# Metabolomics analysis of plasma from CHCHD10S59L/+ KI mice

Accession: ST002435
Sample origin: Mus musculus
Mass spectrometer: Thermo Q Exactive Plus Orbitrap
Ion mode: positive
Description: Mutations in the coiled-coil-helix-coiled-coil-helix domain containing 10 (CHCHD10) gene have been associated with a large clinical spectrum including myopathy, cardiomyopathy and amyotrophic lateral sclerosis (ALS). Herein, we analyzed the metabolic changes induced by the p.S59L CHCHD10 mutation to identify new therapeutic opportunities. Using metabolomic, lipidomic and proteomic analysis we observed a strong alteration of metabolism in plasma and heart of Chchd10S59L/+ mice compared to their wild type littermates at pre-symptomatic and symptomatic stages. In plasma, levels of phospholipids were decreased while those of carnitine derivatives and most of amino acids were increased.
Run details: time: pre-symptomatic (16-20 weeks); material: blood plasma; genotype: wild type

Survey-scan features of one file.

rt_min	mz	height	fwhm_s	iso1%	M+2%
11.01	145.098	6.3e6	6	-	-
11.01	229.155	4.0e6	76	18	-
11.01	132.077	3.8e6	1	-	-
11.01	218.080	5.2e6	7	-	-
11.01	433.158	8.8e6	5	18	3
11.02	276.102	1.7e7	5	10	5
11.03	166.054	4.3e7	6	-	-
11.03	149.027	6.7e6	6	-	-
11.04	562.086	1.3e7	5	29	6
11.06	347.017	1.0e7	9	-	-
11.06	302.020	1.1e7	9	10	2
11.07	346.010	8.4e7	9	-	-
11.07	344.015	5.7e6	8	-	-
11.18	104.108	5.5e6	1	5	-
11.18	162.113	4.7e6	5	7	-
11.18	132.077	3.8e6	1	5	-
11.23	148.043	1.4e7	4	5	4
11.24	132.077	4.4e6	3	-	-
11.27	104.108	4.4e6	3	-	-
11.32	309.193	1.0e7	5	-	-
11.36	104.108	5.3e6	1	5	-
11.36	162.113	4.6e6	1	7	-
11.36	132.077	3.7e6	1	5	-
11.42	144.102	7.5e6	4	8	1
11.43	229.119	1.9e7	6	10	1
11.46	104.108	3.6e6	1	8	-
11.47	293.099	1.2e8	15	11	-
11.47	132.077	7.6e6	2	5	-
11.47	162.113	6.1e6	2	8	-
11.48	104.108	4.9e6	2	6	-
11.48	116.071	4.6e6	58	6	2
11.48	160.061	5.0e6	15	-	-
11.60	132.077	4.1e6	3	-	-
11.63	212.104	4.3e6	4	10	-
11.65	146.082	1.2e7	6	7	-
11.72	132.077	4.6e6	2	5	-
11.72	104.108	3.9e6	2	5	-
11.76	141.066	4.4e6	5	7	-
11.82	132.077	3.8e6	2	4	-
11.86	235.093	6.5e6	8	10	2
